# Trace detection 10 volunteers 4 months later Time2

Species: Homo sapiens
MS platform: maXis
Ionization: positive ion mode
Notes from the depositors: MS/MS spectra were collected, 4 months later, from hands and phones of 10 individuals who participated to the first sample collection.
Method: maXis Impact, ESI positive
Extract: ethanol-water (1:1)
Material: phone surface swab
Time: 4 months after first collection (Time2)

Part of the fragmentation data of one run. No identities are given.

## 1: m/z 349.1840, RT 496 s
dominant (above 60% of base peak) at m/z 349.183.
minor (5-25%) at m/z 135.116, 161.142, 171.979, 188.069, 199.167, 289.150, 303.299, 307.252, 321.311, 330.031, 345.887, 347.035, 347.169, 347.254.

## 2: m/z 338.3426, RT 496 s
dominant (above 60% of base peak) at m/z 338.344.
major (25-60%) at m/z 94.975, 95.083, 97.102, 107.094, 123.124, 132.989, 135.003, 135.115, 139.151, 184.168, 210.188, 212.199, 226.216, 298.308, 320.313, 321.340, 336.322.

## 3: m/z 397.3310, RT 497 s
dominant (above 60% of base peak) at m/z 397.330.
minor (5-25%) at m/z 121.105, 146.104, 247.235, 259.927, 280.194, 339.928, 379.210, 395.178, 395.274, 395.401.
trace (below 5%) at m/z 171.880, 179.125, 307.165, 329.125, 359.005, 394.428.

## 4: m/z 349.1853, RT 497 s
dominant (above 60% of base peak) at m/z 349.185.
minor (5-25%) at m/z 95.085, 109.105, 114.092, 137.129, 139.117, 285.321, 310.106, 321.304, 321.329, 345.406, 347.184, 347.210.
trace (below 5%) at m/z 304.777.

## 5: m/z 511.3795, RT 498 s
dominant (above 60% of base peak) at m/z 119.084, 203.182, 451.355, 509.384.
major (25-60%) at m/z 99.044, 109.099, 145.098, 149.135, 181.115, 196.815, 206.128, 229.150, 229.202, 257.191, 267.216, 299.185, 396.807, 419.384.

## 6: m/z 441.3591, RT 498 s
dominant (above 60% of base peak) at m/z 441.355.
minor (5-25%) at m/z 111.043, 115.076, 167.108, 190.166, 192.185, 197.128, 226.953, 242.840, 350.335, 369.319, 371.169, 393.361, 399.344, 424.346, 425.335, 439.288, 439.321.

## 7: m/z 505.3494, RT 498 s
dominant (above 60% of base peak) at m/z 505.349.
minor (5-25%) at m/z 135.116, 175.131, 209.119, 243.942, 250.110, 301.209, 381.306, 406.347, 417.352, 429.301, 437.250, 440.339, 464.358, 467.378, 502.348, 502.856, 503.359.

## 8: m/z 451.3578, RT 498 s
dominant (above 60% of base peak) at m/z 151.148, 175.133, 194.188, 385.855, 449.319.
major (25-60%) at m/z 159.087, 182.890, 201.166, 213.166, 217.199, 261.180, 263.113, 285.197, 391.327, 393.350, 403.279, 413.260, 448.327.

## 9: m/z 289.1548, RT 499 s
dominant (above 60% of base peak) at m/z 289.154.
major (25-60%) at m/z 233.096, 249.918.
minor (5-25%) at m/z 184.887.

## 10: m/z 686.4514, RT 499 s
dominant (above 60% of base peak) at m/z 620.404, 683.449, 686.447.
major (25-60%) at m/z 227.125, 251.254, 286.883, 303.243, 345.170, 373.269, 423.224, 508.284, 533.326, 620.916, 648.930, 650.386, 651.424, 684.460, 684.533.

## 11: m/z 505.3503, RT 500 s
dominant (above 60% of base peak) at m/z 505.352.
minor (5-25%) at m/z 123.116, 135.003, 252.882, 288.129, 314.167, 381.283, 416.301, 433.381, 447.321, 463.202, 463.356, 467.366, 486.783, 502.331, 503.353, 503.397, 503.826.

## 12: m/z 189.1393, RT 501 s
dominant (above 60% of base peak) at m/z 189.140.
major (25-60%) at m/z 149.117.
minor (5-25%) at m/z 106.907, 120.979, 150.130.

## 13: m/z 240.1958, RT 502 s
dominant (above 60% of base peak) at m/z 95.083, 97.103, 125.095, 126.021, 222.188.
major (25-60%) at m/z 225.135.

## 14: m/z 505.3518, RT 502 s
dominant (above 60% of base peak) at m/z 505.351.
minor (5-25%) at m/z 90.981, 117.096, 185.120, 284.878, 321.248, 385.320, 437.230, 464.341, 480.298.
trace (below 5%) at m/z 223.147, 298.800, 350.288, 425.311, 461.345, 463.374, 503.330, 503.456.

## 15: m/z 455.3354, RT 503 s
dominant (above 60% of base peak) at m/z 455.335.
minor (5-25%) at m/z 201.172, 273.219, 314.837, 351.346, 371.154, 379.284, 381.298, 387.250, 393.374, 413.252, 425.359, 453.203, 453.346.
trace (below 5%) at m/z 448.264.

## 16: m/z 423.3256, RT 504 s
dominant (above 60% of base peak) at m/z 423.320.
minor (5-25%) at m/z 91.986, 216.921, 225.167, 226.958, 296.129, 350.339, 376.318, 377.325, 381.197, 385.241, 385.300, 388.306, 393.340, 406.226, 416.260, 421.224, 421.293.

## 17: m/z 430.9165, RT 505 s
dominant (above 60% of base peak) at m/z 158.964, 226.953, 228.954.
major (25-60%) at m/z 90.977, 101.062, 133.101, 141.164, 159.119, 295.961, 296.862, 318.858, 362.918, 395.368, 424.259, 428.310, 428.352, 429.267, 429.366.

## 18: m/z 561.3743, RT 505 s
dominant (above 60% of base peak) at m/z 561.374.
major (25-60%) at m/z 263.160, 524.358, 524.863, 559.400.
minor (5-25%) at m/z 137.012, 157.082, 240.964, 249.107, 250.107, 306.151, 307.151, 319.219, 336.261, 371.241, 380.808, 424.280, 526.349.

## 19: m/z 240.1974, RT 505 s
dominant (above 60% of base peak) at m/z 240.198.
major (25-60%) at m/z 181.166.
minor (5-25%) at m/z 90.975, 133.085.

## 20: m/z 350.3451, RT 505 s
dominant (above 60% of base peak) at m/z 350.341.
major (25-60%) at m/z 87.079, 123.113, 285.076.
minor (5-25%) at m/z 111.116, 111.141, 143.084, 163.144, 304.267, 333.282, 334.166.

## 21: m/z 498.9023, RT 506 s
dominant (above 60% of base peak) at m/z 226.951.
major (25-60%) at m/z 158.963, 194.977, 260.235, 309.205, 362.946, 431.344, 465.392, 478.819, 497.357.
minor (5-25%) at m/z 90.977, 159.974, 324.193, 362.910, 430.924, 461.395, 496.388, 497.325.

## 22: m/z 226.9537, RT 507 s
dominant (above 60% of base peak) at m/z 90.977.
major (25-60%) at m/z 158.964.
minor (5-25%) at m/z 91.111, 92.947, 108.987, 109.103, 111.116, 117.979, 159.978, 183.084, 184.993, 226.954.

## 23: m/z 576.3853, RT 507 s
dominant (above 60% of base peak) at m/z 576.384.
minor (5-25%) at m/z 90.974, 181.088, 205.152, 226.954, 318.187, 321.144, 322.183, 323.194, 340.350, 349.216, 350.340, 449.394, 461.345, 533.354, 573.389, 574.086, 574.404.

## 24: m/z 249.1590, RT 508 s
dominant (above 60% of base peak) at m/z 249.155.
minor (5-25%) at m/z 80.951.

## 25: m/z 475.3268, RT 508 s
dominant (above 60% of base peak) at m/z 475.326.
minor (5-25%) at m/z 155.113, 217.150, 226.957, 233.111, 239.222, 265.969, 267.122, 307.110, 347.258, 406.325, 407.335, 409.374, 414.289, 415.282, 417.231, 455.248, 458.318.

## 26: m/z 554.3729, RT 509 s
dominant (above 60% of base peak) at m/z 554.375.
minor (5-25%) at m/z 211.101, 212.100, 215.058, 379.319, 488.365, 516.330, 551.383, 552.580.
trace (below 5%) at m/z 95.095, 144.076, 290.153, 350.876, 487.332, 526.363, 552.281, 552.339, 552.396.

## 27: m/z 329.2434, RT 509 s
dominant (above 60% of base peak) at m/z 329.242.
major (25-60%) at m/z 149.134, 233.090, 270.061, 282.279, 287.281, 289.154, 313.117.
minor (5-25%) at m/z 89.065, 260.920, 261.135, 268.262, 283.764, 286.186, 286.274, 292.987, 327.264, 327.340.

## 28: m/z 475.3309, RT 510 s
dominant (above 60% of base peak) at m/z 475.327.
major (25-60%) at m/z 406.333.
minor (5-25%) at m/z 200.951, 219.101, 219.125, 230.874, 338.096, 339.862, 406.310, 407.334, 408.343, 414.300, 451.378, 473.235, 473.306, 473.352, 473.408, 473.814.

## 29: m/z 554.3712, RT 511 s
dominant (above 60% of base peak) at m/z 554.367.
major (25-60%) at m/z 518.335, 519.327, 521.429, 551.393, 552.393.
minor (5-25%) at m/z 131.979, 216.918, 242.920, 269.142, 303.146, 350.421, 494.244, 508.464, 527.135, 551.312, 552.434, 552.505.

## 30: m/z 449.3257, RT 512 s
dominant (above 60% of base peak) at m/z 447.330, 449.322.
major (25-60%) at m/z 158.961, 407.314, 434.363.
minor (5-25%) at m/z 80.949, 128.951, 131.084, 226.956, 227.950, 280.261, 282.090, 336.692, 350.164, 379.326, 381.301, 411.344, 433.367.

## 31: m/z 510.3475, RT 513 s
dominant (above 60% of base peak) at m/z 510.347.
minor (5-25%) at m/z 82.938, 88.117, 95.081, 173.164, 288.203, 337.309, 339.301, 365.280, 380.327, 383.201, 444.223, 449.326, 481.440, 507.307, 507.365, 508.371, 508.399.

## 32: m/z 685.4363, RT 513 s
dominant (above 60% of base peak) at m/z 685.434.
minor (5-25%) at m/z 216.924, 227.953, 245.137, 273.107, 276.929, 281.165, 329.241, 405.200, 420.877, 463.248, 473.300, 505.350, 527.212, 576.405, 655.400, 682.470, 683.405.

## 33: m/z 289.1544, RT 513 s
dominant (above 60% of base peak) at m/z 289.153.
major (25-60%) at m/z 289.282.
minor (5-25%) at m/z 288.264, 288.304.

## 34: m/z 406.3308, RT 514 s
dominant (above 60% of base peak) at m/z 406.328.
major (25-60%) at m/z 360.327.
minor (5-25%) at m/z 177.019, 213.159, 219.104, 236.141, 284.122, 338.205, 361.059, 361.319.
trace (below 5%) at m/z 97.979, 359.340.

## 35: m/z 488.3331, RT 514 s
dominant (above 60% of base peak) at m/z 488.334.
minor (5-25%) at m/z 95.085, 158.961, 183.124, 216.921, 226.941, 231.116, 235.133, 253.274, 283.177, 432.295, 447.319, 477.822, 485.194, 485.340, 485.378, 486.337, 486.510.

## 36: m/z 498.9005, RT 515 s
dominant (above 60% of base peak) at m/z 226.953, 466.826.
major (25-60%) at m/z 90.976, 158.966, 203.184, 216.921, 243.137, 256.221, 294.940, 296.951, 455.353, 466.322, 467.339, 475.406, 481.402, 489.055, 497.315, 497.390.

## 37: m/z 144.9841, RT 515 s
dominant (above 60% of base peak) at m/z 121.967, 144.983.
major (25-60%) at m/z 131.962.
minor (5-25%) at m/z 103.956, 123.963.
trace (below 5%) at m/z 99.087, 104.932, 104.957, 122.130, 122.971, 123.916, 124.027, 124.056, 124.848, 131.917, 132.964.

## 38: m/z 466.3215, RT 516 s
dominant (above 60% of base peak) at m/z 466.320.
minor (5-25%) at m/z 211.135, 227.169, 231.203, 233.083, 253.144, 309.181, 359.272, 376.309, 405.356, 423.334, 426.834, 429.292, 444.143, 463.299, 463.361, 464.318, 464.363.

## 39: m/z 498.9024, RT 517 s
dominant (above 60% of base peak) at m/z 226.946.
major (25-60%) at m/z 90.976, 158.966, 162.948, 192.144, 228.951, 294.932, 301.091, 429.282, 430.914, 440.231.
minor (5-25%) at m/z 238.145, 243.159, 294.863, 455.345, 483.400, 496.299, 497.377.

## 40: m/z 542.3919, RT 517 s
dominant (above 60% of base peak) at m/z 173.154, 185.141, 214.155.
major (25-60%) at m/z 81.032, 115.111, 116.112, 227.959, 233.176, 250.258, 261.099, 369.289, 444.299, 446.294, 483.359, 503.355, 510.355, 510.848, 511.331.

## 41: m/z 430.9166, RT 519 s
dominant (above 60% of base peak) at m/z 226.951.
major (25-60%) at m/z 158.963.
minor (5-25%) at m/z 130.932, 153.085, 158.989, 159.007, 174.160, 227.956, 228.964, 235.108, 257.926, 296.088, 336.327, 362.921, 393.373, 428.361, 429.280, 429.313.

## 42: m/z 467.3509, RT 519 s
dominant (above 60% of base peak) at m/z 467.356.
major (25-60%) at m/z 465.358.
minor (5-25%) at m/z 125.093, 137.094, 227.950, 236.193, 301.147, 309.314, 329.233, 376.394, 385.171, 400.921, 409.329, 418.785, 422.391, 464.333, 465.225, 465.255.

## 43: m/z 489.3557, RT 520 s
dominant (above 60% of base peak) at m/z 233.116, 489.354.
major (25-60%) at m/z 216.912, 354.906.
minor (5-25%) at m/z 158.965, 172.112, 174.107, 177.120, 216.939, 226.954, 232.109, 234.121, 251.134, 352.906, 353.277, 420.881, 486.345, 487.361.

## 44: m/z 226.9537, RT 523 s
dominant (above 60% of base peak) at m/z 90.977, 158.966.
minor (5-25%) at m/z 97.106, 133.867, 137.897, 143.959, 159.964, 161.964, 167.180, 176.971, 184.097, 184.979, 185.106, 193.166, 202.988, 209.182, 212.131.

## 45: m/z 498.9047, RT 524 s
dominant (above 60% of base peak) at m/z 158.966, 226.953.
major (25-60%) at m/z 362.927, 497.367.
minor (5-25%) at m/z 121.103, 128.143, 184.887, 186.884, 226.989, 229.774, 231.134, 255.225, 269.247, 294.931, 366.879, 393.322, 465.276, 496.308.

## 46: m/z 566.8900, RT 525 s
dominant (above 60% of base peak) at m/z 226.953.
major (25-60%) at m/z 158.965, 295.951, 362.926, 430.914.
minor (5-25%) at m/z 105.071, 121.103, 160.882, 176.977, 227.950, 268.027, 294.952, 371.161, 389.243, 429.292, 499.915, 564.420, 565.337.

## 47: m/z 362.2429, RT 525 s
dominant (above 60% of base peak) at m/z 362.241.
major (25-60%) at m/z 158.967, 226.954.
minor (5-25%) at m/z 90.978, 196.865, 227.034, 227.957, 230.067, 237.869, 283.020, 333.217, 344.246, 360.324.
trace (below 5%) at m/z 187.121, 227.058, 318.905, 347.292, 360.148.

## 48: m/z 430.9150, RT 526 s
dominant (above 60% of base peak) at m/z 158.966, 226.953.
major (25-60%) at m/z 90.978, 311.302.
minor (5-25%) at m/z 177.088, 227.283, 227.954, 228.227, 294.952, 362.232, 362.936, 365.151, 374.382, 386.242, 393.307, 393.346, 417.955, 429.371.

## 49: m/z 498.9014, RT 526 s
dominant (above 60% of base peak) at m/z 158.967, 226.953, 362.925.
major (25-60%) at m/z 90.978, 119.086, 159.974, 191.871, 227.253, 298.917, 321.247, 329.211, 404.824, 430.910, 453.360, 496.309, 497.362.
minor (5-25%) at m/z 455.354, 496.797.

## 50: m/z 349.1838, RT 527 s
dominant (above 60% of base peak) at m/z 349.186.
minor (5-25%) at m/z 95.085, 97.069, 123.114, 321.365.
trace (below 5%) at m/z 135.130, 240.233, 300.233, 307.071, 308.174, 309.216, 346.291, 347.162, 347.192, 347.251.

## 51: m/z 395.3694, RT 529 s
dominant (above 60% of base peak) at m/z 393.211, 395.366.
major (25-60%) at m/z 105.069, 145.101, 393.306.
minor (5-25%) at m/z 79.055, 81.071, 93.068, 131.107, 133.099, 146.104, 159.124, 175.152, 199.162, 215.180, 227.181, 295.150, 338.341.

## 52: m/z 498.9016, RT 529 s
dominant (above 60% of base peak) at m/z 226.951.
major (25-60%) at m/z 158.964, 362.924.
minor (5-25%) at m/z 90.975, 176.985, 217.079, 226.988, 227.954, 240.186, 294.942, 360.329, 376.282, 380.315, 422.863, 443.301, 496.366, 497.351, 497.387.

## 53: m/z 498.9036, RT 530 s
dominant (above 60% of base peak) at m/z 158.964, 226.955.
major (25-60%) at m/z 362.930.
minor (5-25%) at m/z 90.980, 150.127, 246.985, 255.222, 260.235, 294.969, 360.324, 361.341, 369.270, 430.939, 440.127, 455.371, 457.373, 496.313, 497.387.

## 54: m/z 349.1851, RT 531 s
dominant (above 60% of base peak) at m/z 349.185.
minor (5-25%) at m/z 145.958, 179.147, 199.193, 202.855, 247.245, 261.135, 314.220, 321.317.
trace (below 5%) at m/z 142.124, 179.067, 214.903, 258.130, 282.063, 309.208, 315.307, 334.319, 335.335.

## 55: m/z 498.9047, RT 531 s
dominant (above 60% of base peak) at m/z 226.952.
major (25-60%) at m/z 158.962, 226.991, 347.711, 362.925, 497.345.
minor (5-25%) at m/z 82.944, 159.972, 228.961, 294.935, 307.256, 360.322, 360.394, 361.338, 374.303, 409.305, 429.293, 497.378.

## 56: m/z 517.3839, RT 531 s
dominant (above 60% of base peak) at m/z 261.145, 517.376.
major (25-60%) at m/z 226.955, 243.923, 285.133, 369.297, 381.302, 480.825, 502.933, 514.351, 514.424, 515.364.
minor (5-25%) at m/z 119.086, 154.015, 261.176, 265.106, 275.174, 352.895.

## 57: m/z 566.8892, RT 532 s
dominant (above 60% of base peak) at m/z 158.961, 226.953.
major (25-60%) at m/z 164.918, 216.927, 294.954, 362.930, 406.885, 430.916, 529.390, 563.416.
minor (5-25%) at m/z 230.928, 234.185, 294.935, 312.321, 363.977, 369.270, 475.294, 501.746.

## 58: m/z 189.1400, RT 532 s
dominant (above 60% of base peak) at m/z 189.139.
major (25-60%) at m/z 149.122.
minor (5-25%) at m/z 107.967, 108.904, 120.968, 121.970, 147.926, 147.946, 149.927.

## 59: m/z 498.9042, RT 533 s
dominant (above 60% of base peak) at m/z 226.953.
major (25-60%) at m/z 90.975, 158.964, 430.917.
minor (5-25%) at m/z 160.970, 181.128, 184.911, 216.924, 228.958, 362.939, 363.922, 433.103, 449.195, 460.148, 496.379, 497.289, 497.368, 497.379.

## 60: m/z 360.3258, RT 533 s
dominant (above 60% of base peak) at m/z 360.325.
major (25-60%) at m/z 90.977, 158.966, 226.954, 341.309.
minor (5-25%) at m/z 208.900, 227.121, 269.302, 333.239, 337.306, 341.353, 358.374, 358.409.
trace (below 5%) at m/z 244.156.
